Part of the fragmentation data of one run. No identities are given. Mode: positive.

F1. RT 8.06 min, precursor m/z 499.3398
mass,I(rel)
497.3539,64
499.3398,999

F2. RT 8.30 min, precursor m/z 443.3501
mass,I(rel)
151.0763,108
165.0909,999
166.0931,210
179.1099,60
205.1207,165
427.3556,129
441.2612,71

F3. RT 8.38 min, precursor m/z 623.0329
mass,I(rel)
165.0930,111
309.2412,108
321.2396,999
322.2440,434
351.9712,132
456.0072,111
540.0000,333
558.0165,208
567.1837,181
623.0341,281

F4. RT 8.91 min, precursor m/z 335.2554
mass,I(rel)
333.2374,60
335.2558,999

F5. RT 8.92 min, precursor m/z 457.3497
mass,I(rel)
111.1195,79
165.0930,113
203.1819,76
211.2056,440
212.2088,128
213.2128,89
229.2159,610
230.2191,130
247.2259,129
457.3500,999

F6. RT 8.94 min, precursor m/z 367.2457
mass,I(rel)
229.1835,25
299.1316,40
301.1389,42
303.1472,37
319.1573,71
321.1606,32
337.1657,37
341.1574,29
365.2659,214
367.2451,999

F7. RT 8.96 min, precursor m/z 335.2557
mass,I(rel)
298.2779,51
333.1477,98
333.2377,75
335.2552,999

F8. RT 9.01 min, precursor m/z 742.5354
mass,I(rel)
98.0616,53
184.0727,61
306.2791,999
307.2822,381
308.2944,305
309.2979,158
313.2758,56
324.2959,66

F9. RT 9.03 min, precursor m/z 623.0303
mass,I(rel)
267.9493,213
269.9345,329
275.9382,210
331.9492,313
393.9723,266
415.9746,253
475.9964,382
477.9873,404
540.0089,335
623.0255,999

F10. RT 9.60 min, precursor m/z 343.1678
mass,I(rel)
150.9980,73
173.0354,90
187.0536,99
227.0830,74
297.1626,287
298.1670,80
299.1625,176
325.1586,78
327.2891,164
343.1687,999

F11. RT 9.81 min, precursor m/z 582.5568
mass,I(rel)
155.0101,82
184.1690,694
185.1721,92
382.3666,134
383.3726,85
397.3659,465
398.3703,164
477.3359,198
564.3594,93
582.5568,999

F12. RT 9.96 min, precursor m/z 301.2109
mass,I(rel)
173.1489,61
240.2405,249
241.2442,76
257.2482,229
258.2504,999
259.2539,214
275.2603,94
276.2620,319
277.2626,65
301.2103,666

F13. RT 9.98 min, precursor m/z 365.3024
mass,I(rel)
363.2855,320
365.3027,999

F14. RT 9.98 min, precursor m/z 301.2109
mass,I(rel)
239.2373,74
240.2390,181
257.2477,303
258.2513,999
259.2512,187
260.2532,67
275.2560,86
276.2605,319
277.2660,81
301.2104,501

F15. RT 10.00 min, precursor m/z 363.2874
mass,I(rel)
363.2871,999

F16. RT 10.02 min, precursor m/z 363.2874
mass,I(rel)
363.2866,999

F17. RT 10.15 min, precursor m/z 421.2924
mass,I(rel)
120.0809,53
137.0578,50
147.1147,37
151.0739,44
177.0910,50
191.1083,44
199.0267,55
418.3299,111
419.3284,305
421.2899,999

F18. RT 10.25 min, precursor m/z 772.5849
mass,I(rel)
124.9978,65
184.0746,999
185.0782,72
186.0768,55
306.2813,65
337.2749,69
339.2900,159
737.5061,54
770.5980,65
772.5903,181

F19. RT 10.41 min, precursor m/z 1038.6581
mass,I(rel)
250.2513,161
262.2520,999
263.2563,165
280.2606,236
516.4769,359
534.4868,863
535.4857,498
552.4958,479
553.4985,196
697.5361,123

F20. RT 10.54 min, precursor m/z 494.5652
mass,I(rel)
270.3157,65
494.5667,999

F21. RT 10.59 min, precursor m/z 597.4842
mass,I(rel)
119.0850,65
163.1079,89
221.1508,86
236.2346,147
297.2755,113
576.5695,81
594.4736,51
595.4509,98
597.4831,999

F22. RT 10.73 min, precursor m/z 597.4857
mass,I(rel)
236.2344,144
264.2764,53
297.2773,80
298.2856,114
301.2139,66
558.5630,50
576.5683,107
577.5775,47
595.4368,51
597.4861,999

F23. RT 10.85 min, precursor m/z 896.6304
mass,I(rel)
252.2687,93
264.2684,127
282.2792,418
283.2816,80
300.2901,207
554.5125,412
555.5178,129
572.5241,999
573.5281,421
574.5289,92

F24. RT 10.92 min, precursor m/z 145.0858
mass,I(rel)
103.9547,446
104.9583,27
105.9549,128
121.9661,999
122.9685,25
123.9636,435
131.9609,288
133.9605,180

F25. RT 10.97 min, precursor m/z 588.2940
mass,I(rel)
243.1432,27
273.1252,65
273.1591,68
288.1464,294
289.1533,27
299.1366,32
301.1549,999
302.1571,223
303.1583,39
588.2952,258

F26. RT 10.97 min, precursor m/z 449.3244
mass,I(rel)
221.1524,33
449.3240,999

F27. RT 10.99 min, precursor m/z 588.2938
mass,I(rel)
229.1319,33
257.1627,38
273.1219,93
273.1582,41
288.1479,189
289.1489,54
299.1400,34
301.1547,999
302.1577,187
588.2935,264

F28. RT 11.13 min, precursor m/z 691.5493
mass,I(rel)
147.1151,81
159.1174,70
199.1502,67
283.2604,61
319.2388,66
337.2508,92
355.2630,999
356.2678,241
373.2732,211
374.2715,113

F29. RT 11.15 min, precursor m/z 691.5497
mass,I(rel)
131.0487,100
159.1183,123
184.0694,112
282.2774,132
283.2609,159
337.2501,124
355.2627,999
356.2671,514
373.2742,378
374.2805,119

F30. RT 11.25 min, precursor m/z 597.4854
mass,I(rel)
109.0999,49
111.1177,41
135.1177,39
149.1315,57
247.2426,46
265.2536,75
297.2772,350
298.2809,80
405.3689,44
597.4840,999

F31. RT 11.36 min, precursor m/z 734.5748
mass,I(rel)
184.0741,598
264.2689,186
282.2784,347
283.2818,125
300.2909,179
301.2918,92
554.5120,130
572.5256,999
573.5267,314
734.5692,258

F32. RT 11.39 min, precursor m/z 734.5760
mass,I(rel)
184.0731,348
264.2686,155
282.2788,318
283.2824,132
300.2895,152
554.5146,165
555.5179,112
572.5237,999
573.5268,397
734.5726,127

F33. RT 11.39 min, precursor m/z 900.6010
mass,I(rel)
325.0044,52
900.6009,999

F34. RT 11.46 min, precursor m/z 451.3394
mass,I(rel)
449.3529,41
451.3386,999

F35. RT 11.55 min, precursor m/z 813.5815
mass,I(rel)
184.0725,983
264.2685,999
265.2704,251
266.2752,142
282.2779,215
630.6229,179
792.6677,250
793.6757,194
810.6022,329
811.6006,396

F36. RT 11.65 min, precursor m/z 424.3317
mass,I(rel)
161.0977,71
163.1129,72
165.0907,999
166.0939,137
179.1054,62
203.1100,201
205.1217,204
231.1367,75
259.1727,74
424.3311,283

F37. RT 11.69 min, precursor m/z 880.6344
mass,I(rel)
266.2823,245
267.2859,72
284.2930,439
538.5188,570
539.5250,207
540.5242,75
556.5291,999
557.5347,371
558.5357,123
880.6277,79

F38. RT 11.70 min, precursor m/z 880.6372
mass,I(rel)
266.2842,161
272.2580,93
284.2961,173
538.5199,436
539.5210,175
540.5224,65
556.5305,999
556.6025,78
557.5327,306
558.5345,69

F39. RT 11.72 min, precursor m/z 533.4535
mass,I(rel)
284.2952,999
444.3764,257
533.4548,858

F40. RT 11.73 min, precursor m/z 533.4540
mass,I(rel)
268.3015,181
284.2936,632
397.2315,433
533.4557,999

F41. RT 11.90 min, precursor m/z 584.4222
mass,I(rel)
163.1488,160
205.1568,338
247.2386,207
265.2535,700
283.2632,999
504.3521,301
529.4936,177
531.4966,156
547.5095,177
584.4222,281

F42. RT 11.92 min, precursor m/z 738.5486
mass,I(rel)
184.0732,115
306.2820,47
313.2696,61
484.3342,58
549.4647,66
735.4536,100
735.5609,68
736.5339,50
736.6653,57
738.5468,999

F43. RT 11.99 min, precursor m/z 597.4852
mass,I(rel)
97.0633,58
135.1141,52
163.1447,34
245.2294,49
263.2322,35
265.2512,104
297.2773,293
298.2799,77
317.2442,68
597.4850,999

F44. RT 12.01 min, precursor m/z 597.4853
mass,I(rel)
245.2262,47
263.2364,48
265.2505,32
294.2491,31
297.2768,145
298.2807,51
303.2343,37
315.2305,37
595.5811,54
597.4857,999

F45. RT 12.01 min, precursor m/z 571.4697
mass,I(rel)
109.0985,51
135.1178,58
159.1173,101
267.2615,48
293.2497,49
300.2885,44
568.4073,48
568.5629,43
569.5711,54
571.4677,999

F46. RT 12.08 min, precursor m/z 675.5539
mass,I(rel)
101.0698,140
135.1145,129
157.1203,87
247.2375,89
261.1817,96
265.2487,129
283.2635,467
284.2650,123
357.2794,999
358.2812,274

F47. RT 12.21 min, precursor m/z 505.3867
mass,I(rel)
165.0896,268
203.1415,90
205.1219,103
219.1749,388
220.1799,78
256.2626,331
284.2939,409
457.2842,75
503.2879,119
505.3871,999

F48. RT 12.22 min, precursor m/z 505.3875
mass,I(rel)
165.0901,557
166.0962,199
219.1740,926
242.2866,186
256.2632,603
269.2287,358
284.2945,454
340.3537,281
503.2828,313
505.3874,999

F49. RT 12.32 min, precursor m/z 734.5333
mass,I(rel)
184.0727,124
184.0976,97
201.1631,98
227.1405,79
412.2806,89
414.3039,81
415.3076,92
454.2952,93
564.5002,85
734.5326,999

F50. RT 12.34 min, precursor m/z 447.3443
mass,I(rel)
445.2396,125
447.3432,999

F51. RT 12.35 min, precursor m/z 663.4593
mass,I(rel)
334.2372,596
383.1396,433
421.2671,937
439.2045,993
495.2662,999
496.2693,652
576.4565,953
577.4608,866
607.3915,494
619.4211,474

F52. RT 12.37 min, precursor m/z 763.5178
mass,I(rel)
101.0709,794
102.0727,94
157.1207,59
184.0729,999
185.0762,82
313.2814,58
597.4578,73
760.5811,261
761.5893,107
763.5100,109

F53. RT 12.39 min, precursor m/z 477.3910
mass,I(rel)
277.2132,51
477.3907,999

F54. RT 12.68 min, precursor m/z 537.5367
mass,I(rel)
281.2944,257
282.2807,999
283.2821,268
284.2867,53
285.2958,47
298.2461,61
299.3049,127
301.3135,53
519.5182,53
537.5386,684

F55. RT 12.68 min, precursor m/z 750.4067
mass,I(rel)
244.1596,69
273.1805,66
337.2756,66
653.3192,59
694.3545,68
709.3820,999
710.3837,297
711.3811,472
712.3845,140
748.6388,85

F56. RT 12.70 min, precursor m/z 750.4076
mass,I(rel)
245.2323,79
313.2763,89
337.2739,63
338.2744,78
397.2606,63
693.3546,117
709.3776,999
710.3823,761
711.3812,515
712.3854,177

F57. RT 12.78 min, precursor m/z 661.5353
mass,I(rel)
264.2751,67
298.2881,57
305.2438,77
365.2671,278
601.5208,110
647.6095,58
659.5317,116
661.5349,999

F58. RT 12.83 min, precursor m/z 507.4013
mass,I(rel)
240.2659,59
254.2828,180
258.2751,88
282.3186,80
469.3711,91
492.5540,89
504.2845,53
504.5211,60
507.4023,999

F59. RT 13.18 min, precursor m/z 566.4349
mass,I(rel)
190.1580,126
210.1275,75
216.1755,129
228.1734,104
279.1964,76
280.2050,224
282.2785,224
310.3112,114
346.2542,111
566.4349,999

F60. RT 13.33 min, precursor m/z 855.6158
mass,I(rel)
227.2010,135
240.2435,39
332.2855,39
515.3165,206
516.3296,50
599.3781,39
693.5617,45
852.5331,54
853.6876,44
855.6163,999

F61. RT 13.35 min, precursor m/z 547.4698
mass,I(rel)
305.1335,22
547.4691,999

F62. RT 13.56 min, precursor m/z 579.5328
mass,I(rel)
121.1038,54
149.1341,75
167.1440,57
247.2440,221
265.2536,232
266.2526,74
297.2794,393
298.2829,99
576.5029,999
577.5068,461

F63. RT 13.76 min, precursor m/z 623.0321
mass,I(rel)
331.9606,350
349.9628,346
351.9682,378
393.9646,579
455.9837,671
540.0050,999
541.0174,346
558.0060,353
574.6857,381
623.0285,741

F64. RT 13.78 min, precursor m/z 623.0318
mass,I(rel)
245.9293,479
329.9596,428
351.9630,390
393.9678,814
413.9746,409
415.9745,621
455.9799,494
475.9919,667
540.0096,636
623.0335,999

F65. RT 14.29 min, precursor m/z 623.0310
mass,I(rel)
125.9896,277
269.9338,267
289.9401,484
393.9700,336
413.9728,457
415.9687,382
455.9823,416
475.9948,656
540.0076,341
623.0328,999

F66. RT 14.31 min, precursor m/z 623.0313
mass,I(rel)
287.9507,305
289.9472,455
393.9654,814
413.9775,305
415.9720,465
475.9968,467
477.9861,528
540.0034,999
558.0168,496
623.0312,853

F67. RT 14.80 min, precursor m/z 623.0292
mass,I(rel)
290.9287,315
393.9678,656
413.9727,466
415.9700,353
455.9905,621
475.9927,893
477.9940,484
539.9995,999
558.0167,409
623.0259,861

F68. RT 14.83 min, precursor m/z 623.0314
mass,I(rel)
245.9339,225
352.9440,221
353.9565,434
393.9674,748
413.9802,258
455.9861,221
475.9923,630
540.0037,999
558.0186,311
623.0338,528

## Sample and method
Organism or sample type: Homo sapiens
Acquired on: maXis
Study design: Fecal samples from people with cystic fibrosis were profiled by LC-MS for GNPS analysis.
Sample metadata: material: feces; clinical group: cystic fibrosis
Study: CF Fecal study
Tags: cystic fibrosis, fecal
